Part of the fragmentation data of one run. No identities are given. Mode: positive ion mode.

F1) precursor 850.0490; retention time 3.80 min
115.0500, 69
253.9689, 67
276.9929, 76
369.9772, 78
411.9430, 57
452.9364, 84
583.9883, 94
613.6356, 63
675.9845, 168
766.3436, 78
808.0002, 999
808.9961, 99
809.9925, 59
850.0423, 401

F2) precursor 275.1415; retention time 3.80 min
99.9836, 127
122.0244, 117
135.0797, 146
148.9737, 151
154.1229, 297
155.9650, 190
173.9560, 122
184.1170, 127
187.0292, 141
201.0117, 141
212.1080, 127
214.9770, 122
230.0095, 151
275.1394, 999

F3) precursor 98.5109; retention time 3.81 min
77.9983, 349
87.0011, 999
95.0098, 314
96.9992, 708

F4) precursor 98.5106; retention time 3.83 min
77.9971, 214
87.0019, 849
96.0071, 999

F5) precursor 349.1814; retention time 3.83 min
134.9976, 69
175.0201, 97
192.9798, 66
201.1291, 87
227.0546, 69
265.8844, 97
275.0268, 64
304.0471, 94
312.9727, 84
319.9631, 79
319.9984, 117
332.2292, 92
339.2097, 97
349.1865, 999

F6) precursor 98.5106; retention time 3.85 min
77.9982, 132
87.0025, 999
96.0072, 350

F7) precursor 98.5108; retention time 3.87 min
77.9967, 222
87.0023, 999
88.1165, 252
96.0072, 252

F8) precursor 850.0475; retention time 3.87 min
174.8776, 67
216.9481, 61
259.0507, 61
413.9380, 69
432.9207, 88
530.0017, 63
592.7009, 63
675.9853, 114
712.9924, 71
797.9625, 71
807.9024, 82
808.0024, 999
809.0032, 110
850.0366, 400

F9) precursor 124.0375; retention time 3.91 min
83.0627, 40
90.9473, 26
101.0136, 22
110.9968, 24
113.9607, 59
124.0369, 999

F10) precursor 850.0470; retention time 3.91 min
165.9423, 129
191.9695, 87
245.9318, 111
249.9028, 121
251.9774, 82
298.8260, 105
429.9758, 87
463.1462, 87
488.2809, 100
675.9810, 195
808.0054, 999
809.0095, 208
846.8550, 90
850.0490, 685

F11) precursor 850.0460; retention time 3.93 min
150.0848, 61
299.1355, 75
329.9781, 61
401.9055, 73
404.7555, 69
431.9502, 58
543.9515, 153
587.6140, 59
655.9691, 58
675.9744, 303
807.9963, 999
809.0079, 84
845.8649, 61
850.0447, 443

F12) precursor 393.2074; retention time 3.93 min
80.9432, 85
114.0523, 79
120.0778, 67
130.0617, 79
136.0601, 67
140.0658, 91
183.0657, 85
216.8996, 107
221.9289, 79
237.9542, 88
347.1298, 79
361.1374, 107
382.0574, 70
393.2034, 999

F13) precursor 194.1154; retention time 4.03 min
82.9359, 102
99.9846, 240
106.0744, 118
109.9867, 157
114.0151, 98
132.1029, 169
135.0393, 177
153.9810, 181
166.9657, 102
171.9880, 142
173.0503, 153
175.0677, 153
183.0392, 106
194.1153, 999

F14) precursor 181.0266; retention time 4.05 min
98.9734, 999
99.9787, 156
115.0388, 151
139.9625, 258
140.0004, 497
141.9830, 195
142.9520, 127
158.0084, 448
158.9730, 219
159.9660, 292
170.0166, 156
176.0262, 419
178.0663, 219
178.1137, 136

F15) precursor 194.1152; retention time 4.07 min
83.0829, 43
135.0442, 198
142.9940, 62
145.0596, 60
150.9376, 72
151.1014, 69
152.9307, 103
153.9781, 167
155.9584, 62
161.0134, 48
170.9478, 84
183.0143, 65
184.0753, 76
194.1150, 999

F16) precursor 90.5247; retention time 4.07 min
77.9963, 106
82.9950, 230
83.0350, 42
87.0035, 999
88.0219, 213
89.0109, 124

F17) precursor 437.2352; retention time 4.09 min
257.0996, 55
317.3221, 55
320.1332, 104
332.9345, 60
333.8795, 53
337.2217, 64
365.0370, 57
365.9109, 75
372.9740, 96
375.1287, 126
388.8978, 57
408.0630, 60
424.8975, 66
437.2344, 999

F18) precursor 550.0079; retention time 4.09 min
84.0466, 150
106.0472, 200
115.9576, 599
180.0177, 145
189.0512, 150
191.0209, 145
469.9313, 154
492.8786, 154
519.4989, 218
526.4969, 363
526.9952, 999
531.4982, 381
531.9955, 164
540.4971, 213

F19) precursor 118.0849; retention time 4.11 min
90.0280, 39
98.9745, 155
118.0857, 999

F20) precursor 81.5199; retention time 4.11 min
75.0088, 160
76.5154, 495
76.6232, 99
76.6814, 52
78.2864, 66
79.0168, 999
79.0708, 85

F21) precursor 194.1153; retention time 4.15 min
83.0200, 76
85.0658, 97
111.9671, 55
135.0391, 300
153.9807, 57
155.0149, 89
156.0006, 55
165.0039, 70
172.9713, 73
173.0488, 68
179.0486, 81
187.1374, 60
188.9556, 83
194.1149, 999

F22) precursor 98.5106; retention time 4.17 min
82.9933, 939
87.0035, 999
95.0090, 507
96.0087, 462

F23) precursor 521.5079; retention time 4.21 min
158.0283, 81
191.9409, 72
305.8568, 72
394.1216, 78
433.4888, 72
490.0014, 111
498.4912, 999
498.7343, 85
498.9877, 139
499.4962, 74
507.4954, 366
507.9928, 198
509.9892, 107
518.9922, 81

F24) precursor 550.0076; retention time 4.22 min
113.9635, 174
115.9591, 294
136.9774, 145
229.9222, 135
238.9529, 149
245.9834, 128
351.9646, 131
411.9395, 142
519.5007, 138
526.5040, 227
526.9891, 999
527.4885, 248
527.9874, 159
531.4979, 308

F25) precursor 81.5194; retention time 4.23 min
79.0162, 999
79.0615, 43
79.1959, 50

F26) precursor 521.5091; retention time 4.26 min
381.0113, 111
385.8849, 133
398.4291, 114
433.9818, 152
446.9319, 114
452.4796, 136
489.4936, 114
498.4938, 999
498.9965, 446
500.3296, 117
500.4979, 155
507.4947, 945
507.9932, 266
519.8469, 139

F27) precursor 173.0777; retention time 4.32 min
83.0493, 73
109.0954, 70
130.9660, 78
131.0011, 62
131.9100, 62
131.9295, 161
132.0022, 94
133.0023, 52
139.0183, 68
149.9314, 78
151.9448, 107
155.0679, 68
155.9736, 159
173.0776, 999

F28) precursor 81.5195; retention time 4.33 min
76.5138, 284
79.0170, 999

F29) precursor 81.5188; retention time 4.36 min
76.5154, 431
76.6160, 62
79.0163, 999

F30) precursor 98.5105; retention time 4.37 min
77.9979, 301
87.0028, 999
96.0081, 707
97.0080, 309

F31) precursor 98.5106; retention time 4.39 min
87.0035, 999
96.0066, 529

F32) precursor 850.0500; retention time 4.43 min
377.9076, 42
431.9412, 44
439.6589, 48
583.9692, 45
609.0521, 66
675.9814, 77
703.6783, 42
798.3727, 44
807.9283, 79
808.0035, 999
809.0044, 255
827.3297, 58
829.1219, 47
850.0414, 195

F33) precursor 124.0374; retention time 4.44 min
81.0081, 21
99.9460, 13
100.9506, 16
106.0256, 17
113.9641, 120
115.9429, 16
124.0374, 999

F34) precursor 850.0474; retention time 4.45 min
183.9545, 45
195.9556, 46
257.9423, 43
259.1082, 45
319.9293, 58
544.9457, 45
594.9766, 61
628.8652, 42
675.9894, 186
808.0009, 999
809.0074, 119
809.9407, 50
835.8534, 50
850.0426, 361

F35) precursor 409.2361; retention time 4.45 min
85.0622, 62
86.0928, 71
120.0791, 239
193.9442, 75
217.1315, 106
245.1254, 69
276.0484, 71
322.9455, 66
340.7075, 88
342.6848, 71
365.9555, 80
371.7802, 64
407.1505, 71
409.2396, 999

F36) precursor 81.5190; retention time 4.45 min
76.5130, 70
79.0158, 999

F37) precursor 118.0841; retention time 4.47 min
115.0439, 126
118.0860, 999

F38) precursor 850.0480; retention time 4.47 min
166.0353, 50
290.9476, 47
342.9164, 47
563.9790, 52
583.9998, 52
589.2825, 50
672.8765, 52
675.3681, 50
675.9834, 85
695.9492, 55
807.8923, 69
807.9932, 999
809.0090, 181
850.0585, 331

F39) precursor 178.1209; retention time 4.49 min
97.9909, 145
98.9763, 191
117.0683, 69
119.0176, 72
119.0506, 278
131.0023, 133
131.8557, 76
140.9563, 50
158.9954, 95
178.1241, 999

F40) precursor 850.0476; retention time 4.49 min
212.9115, 44
302.9911, 49
339.9363, 47
359.9437, 54
370.9848, 47
513.9694, 61
563.9637, 105
576.4261, 56
635.9570, 51
675.9926, 85
737.8507, 45
808.0024, 999
808.9834, 113
850.0513, 394

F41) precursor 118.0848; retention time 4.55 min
98.9732, 128
98.9878, 92
118.0834, 999

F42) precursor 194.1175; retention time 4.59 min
98.9775, 118
121.9914, 103
123.0783, 85
124.0022, 122
130.9580, 122
133.1001, 100
135.0395, 343
136.8802, 92
142.9730, 85
152.9887, 88
175.0737, 206
176.0036, 96
177.0331, 85
194.1149, 999

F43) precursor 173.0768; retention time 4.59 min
131.0274, 132
131.9285, 285
131.9735, 115
132.0001, 181
133.9234, 188
143.0824, 84
146.0440, 104
149.9418, 129
150.0099, 94
154.0132, 94
158.9914, 115
167.0084, 87
170.0625, 118
173.0776, 999

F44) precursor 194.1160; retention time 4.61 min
95.0884, 84
109.0339, 154
116.9681, 87
128.9907, 130
130.9633, 147
131.0021, 174
135.0405, 414
144.0607, 84
146.0640, 87
152.9727, 97
153.9713, 100
159.0089, 87
165.0023, 110
194.1140, 999

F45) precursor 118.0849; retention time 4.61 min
76.9299, 202
85.9472, 79
86.0183, 79
100.0375, 88
118.0840, 999

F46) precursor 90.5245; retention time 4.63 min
79.0181, 503
82.9948, 108
87.0035, 999
88.0064, 171

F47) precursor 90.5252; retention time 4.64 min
77.9993, 239
79.0131, 129
87.0033, 999
88.0208, 670

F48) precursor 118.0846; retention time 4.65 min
74.9394, 53
98.9709, 69
118.0865, 999

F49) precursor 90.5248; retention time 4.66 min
74.9523, 60
78.0013, 76
79.0154, 127
87.0031, 999
88.0228, 95

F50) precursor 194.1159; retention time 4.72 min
99.9910, 105
107.9301, 50
126.9725, 77
134.0905, 62
135.0138, 65
135.0415, 291
140.9551, 57
153.9753, 95
174.9710, 67
182.0795, 67
183.0013, 65
188.9493, 77
191.0847, 70
194.1149, 999

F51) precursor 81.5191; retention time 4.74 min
79.0168, 999

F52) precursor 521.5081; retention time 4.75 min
280.0356, 71
307.1452, 76
314.9825, 74
362.9776, 71
404.4375, 78
419.1875, 74
443.8226, 93
462.9577, 76
489.4858, 152
489.9779, 74
498.4925, 999
498.9973, 351
507.4968, 681
507.9993, 83

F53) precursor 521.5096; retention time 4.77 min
170.0243, 91
202.9276, 85
235.1024, 88
428.9788, 85
445.9921, 104
471.9991, 85
489.5157, 93
490.0033, 88
495.0143, 93
498.4898, 999
498.9921, 256
503.5759, 88
507.5039, 446
509.9955, 150

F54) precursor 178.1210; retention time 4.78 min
91.0530, 75
115.9962, 55
119.0512, 158
124.0159, 60
130.9973, 70
137.9228, 93
140.9532, 58
147.0351, 78
149.0129, 53
153.9771, 60
154.9362, 58
159.0067, 75
159.9431, 50
178.1200, 999

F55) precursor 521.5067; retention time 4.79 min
205.8753, 62
234.1239, 67
245.9326, 73
321.9289, 75
395.4816, 107
471.2724, 107
495.3438, 67
498.4952, 999
499.5123, 91
502.5479, 67
507.4988, 422
509.5251, 84
509.9990, 140
519.0274, 84

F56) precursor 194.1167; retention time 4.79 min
84.9549, 83
89.0611, 205
92.9503, 133
107.9595, 108
133.9730, 83
135.0445, 208
135.1159, 61
136.0463, 50
136.0772, 75
137.0113, 83
145.0246, 111
146.9965, 133
171.9801, 65
194.1145, 999

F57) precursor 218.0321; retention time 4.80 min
98.9747, 438
116.9865, 876
120.0045, 578
127.0711, 368
135.0802, 596
159.0097, 543
171.1047, 403
175.9604, 420
177.0037, 999
187.0146, 473
189.0419, 473
195.0178, 420
196.9666, 456
213.0085, 543

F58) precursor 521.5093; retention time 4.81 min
293.9513, 90
332.2506, 103
395.4824, 158
431.4191, 103
445.3488, 120
451.4830, 113
498.4881, 999
498.7112, 85
498.9958, 193
500.0001, 88
500.4954, 130
507.4968, 421
509.9241, 85
519.0314, 110

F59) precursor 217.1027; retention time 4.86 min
85.0634, 83
98.9745, 65
133.9672, 50
142.9450, 55
157.9884, 59
175.9665, 55
176.0128, 55
177.0168, 89
186.0373, 55
192.9856, 113
194.1160, 98
197.0514, 59
199.0611, 74
217.1001, 999

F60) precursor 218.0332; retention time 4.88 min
85.0630, 508
98.9729, 593
158.0115, 999
162.1088, 390
175.2114, 440
175.9565, 474
176.9745, 559
186.0364, 440
186.7942, 491
194.0662, 661
195.0116, 576
195.9880, 491
197.0022, 423
212.9923, 406

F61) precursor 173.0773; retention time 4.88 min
103.0134, 129
111.9783, 137
113.0102, 110
127.0379, 125
131.9288, 396
132.9577, 392
145.0379, 196
149.0028, 118
149.9401, 235
150.0117, 231
152.9804, 141
155.9770, 110
169.9514, 110
173.0758, 999

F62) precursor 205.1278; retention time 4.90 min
85.1013, 100
97.9914, 104
103.0209, 84
115.0530, 128
145.0150, 120
161.0104, 72
162.9695, 80
165.0094, 148
175.0703, 76
181.9943, 100
183.0207, 128
188.0596, 76
194.0566, 128
205.1278, 999

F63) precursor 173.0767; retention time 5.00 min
90.9036, 109
104.0065, 90
128.1031, 83
130.9311, 83
131.9314, 117
132.9298, 83
142.9630, 121
145.1755, 106
149.9403, 211
150.0149, 279
152.0333, 121
155.9539, 113
155.9752, 75
173.0796, 999

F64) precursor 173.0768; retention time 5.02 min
84.9584, 104
111.9800, 82
113.9592, 75
131.9265, 351
132.0008, 100
132.9275, 90
133.0006, 100
148.9996, 150
149.9372, 372
150.0138, 79
150.9617, 64
158.9223, 90
173.0772, 999

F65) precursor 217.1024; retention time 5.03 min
97.9890, 103
98.9744, 145
109.0981, 120
130.9926, 113
133.9253, 149
134.9625, 99
158.0094, 159
171.1548, 96
182.0692, 120
184.0195, 117
192.9893, 106
195.0168, 128
198.1442, 110
217.1027, 999

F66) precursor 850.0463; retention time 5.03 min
234.9556, 62
236.9570, 78
455.1024, 62
558.4182, 58
563.9575, 64
583.0620, 62
583.9697, 56
619.9368, 62
675.9454, 60
807.9340, 124
807.9998, 999
809.0014, 157
830.9872, 58
850.0444, 527

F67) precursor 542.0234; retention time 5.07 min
95.0094, 75
386.4756, 77
395.4790, 234
489.4907, 168
498.4391, 106
498.4914, 999
498.9930, 132
499.0191, 117
507.4948, 476
507.9894, 87
510.0019, 356
510.5036, 108
518.9944, 91
519.0314, 82

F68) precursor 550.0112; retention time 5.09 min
115.9576, 492
133.9687, 159
229.9226, 198
307.0035, 131
415.0001, 181
442.4948, 255
474.9872, 145
481.1217, 142
519.4994, 159
526.5066, 163
526.5318, 149
526.9919, 999
527.9900, 174
531.5117, 283

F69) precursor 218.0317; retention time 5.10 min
98.9723, 587
133.9622, 548
137.9251, 548
158.0099, 999
158.9944, 548
161.0238, 411
167.0234, 548
176.9690, 451
177.9811, 666
186.9179, 490
194.9863, 666
211.9348, 431

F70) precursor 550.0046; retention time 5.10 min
115.9595, 269
168.9417, 134
385.9728, 130
403.7962, 158
431.9565, 142
451.4764, 162
454.9558, 142
469.9126, 130
481.9492, 130
519.5067, 205
526.5053, 186
526.9991, 999
527.5085, 272
531.4924, 182

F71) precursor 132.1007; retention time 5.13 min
86.0945, 580
90.9026, 63
123.0547, 80
132.0987, 999

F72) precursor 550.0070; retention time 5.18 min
115.9580, 346
184.9476, 177
387.2278, 169
478.4164, 194
510.4950, 274
520.0085, 194
526.5023, 948
526.9899, 999
527.4920, 379
528.0135, 202
531.5033, 388
532.0020, 299
537.5059, 202
541.6555, 173

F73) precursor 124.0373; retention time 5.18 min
80.0479, 20
83.0590, 20
84.9565, 12
99.9456, 34
110.0319, 21
112.9872, 15
113.9621, 115
124.0381, 999

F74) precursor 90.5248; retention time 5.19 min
77.9990, 121
79.0158, 342
87.0030, 999
87.0338, 111
88.0194, 121

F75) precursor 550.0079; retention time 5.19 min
115.9619, 158
133.9683, 155
140.9964, 93
274.8622, 106
334.9289, 90
397.2571, 109
402.6965, 98
424.0869, 93
433.5002, 103
526.5010, 324
526.9924, 999
527.4972, 226
528.4605, 98
531.5037, 261

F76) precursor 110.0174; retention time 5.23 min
87.0023, 999
96.0076, 190
98.0203, 259
99.0102, 619

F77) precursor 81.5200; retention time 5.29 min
79.0167, 999

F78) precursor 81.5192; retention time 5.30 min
75.0076, 67
76.5145, 46
79.0167, 999

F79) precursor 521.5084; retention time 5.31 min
150.9648, 141
229.9260, 151
256.9766, 141
299.9266, 151
377.0079, 131
395.4857, 194
451.4912, 174
456.3133, 122
489.1562, 122
493.0037, 158
498.4916, 999
500.9929, 161
507.4510, 122
507.5019, 772

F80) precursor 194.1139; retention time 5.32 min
89.0592, 75
134.9620, 42
135.0465, 156
138.9808, 91
149.9396, 36
150.9341, 98
152.9408, 130
158.9879, 81
163.0227, 101
170.9592, 107
179.8644, 39
194.1158, 999

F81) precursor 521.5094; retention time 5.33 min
144.0772, 137
186.9952, 196
339.9785, 178
369.0583, 169
385.9763, 164
431.0132, 178
437.4428, 150
442.4987, 169
452.0009, 219
498.5016, 958
498.9914, 497
501.0041, 210
507.4956, 999
509.9986, 438

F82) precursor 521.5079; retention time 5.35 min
148.9967, 123
160.9917, 131
267.7950, 131
306.8755, 123
432.5168, 172
433.9067, 146
451.4934, 236
480.2735, 131
489.9241, 150
498.4924, 999
498.5489, 202
507.4964, 943
508.0042, 329
510.5196, 153

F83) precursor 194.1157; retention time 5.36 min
85.0951, 72
112.0026, 82
117.9951, 74
120.0778, 61
131.0807, 58
135.0243, 85
143.0820, 127
149.0195, 95
150.9363, 72
152.9410, 80
153.9774, 101
154.9662, 64
167.0252, 58
194.1143, 999

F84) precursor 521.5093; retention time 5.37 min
160.9480, 95
179.8917, 116
193.0828, 92
210.9242, 101
427.9508, 92
442.4867, 170
445.2018, 95
447.9684, 95
480.5091, 128
498.4905, 999
499.0122, 95
500.9789, 113
502.0128, 95
502.2194, 110

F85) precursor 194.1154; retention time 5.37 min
89.0593, 104
105.0720, 104
131.0844, 223
135.0434, 240
141.9566, 90
143.0829, 136
144.0902, 90
150.9274, 108
154.9524, 97
161.0938, 167
165.1028, 94
170.9570, 115
181.0036, 115
194.1155, 999

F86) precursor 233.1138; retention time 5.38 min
112.9912, 49
132.9590, 78
141.9588, 52
152.0108, 83
164.0306, 47
173.9388, 62
190.0255, 114
191.0020, 39
192.9958, 60
199.0440, 62
209.0065, 117
215.1056, 60
233.1133, 999

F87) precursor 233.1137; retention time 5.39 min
113.9854, 75
136.9298, 49
151.0214, 98
156.9117, 107
157.0182, 46
174.9890, 75
184.9255, 101
193.9665, 55
212.0043, 78
230.0071, 96
233.1163, 999

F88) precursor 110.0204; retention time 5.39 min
77.9934, 157
87.0035, 999
90.9415, 130
96.0090, 330
97.0102, 211
99.0140, 167
99.9434, 65
108.0120, 97

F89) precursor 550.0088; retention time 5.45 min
86.0947, 137
115.9597, 291
211.9169, 104
395.4865, 148
469.9771, 123
518.9932, 165
519.5018, 120
520.0091, 193
526.4871, 101
526.9968, 999
527.5003, 137
527.9966, 126
531.5143, 395
545.9589, 168

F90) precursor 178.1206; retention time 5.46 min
98.9752, 52
115.9997, 129
116.9845, 110
119.0471, 84
121.0628, 73
171.9872, 34
178.1217, 999

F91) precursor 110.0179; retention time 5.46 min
77.9976, 397
82.9984, 140
86.0072, 199
87.0020, 257
89.0007, 210
90.9003, 123
96.0094, 205
97.0023, 88
99.0097, 999

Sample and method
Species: Mus musculus
Mass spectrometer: maXis
Health: autism spectrum disorder model
Data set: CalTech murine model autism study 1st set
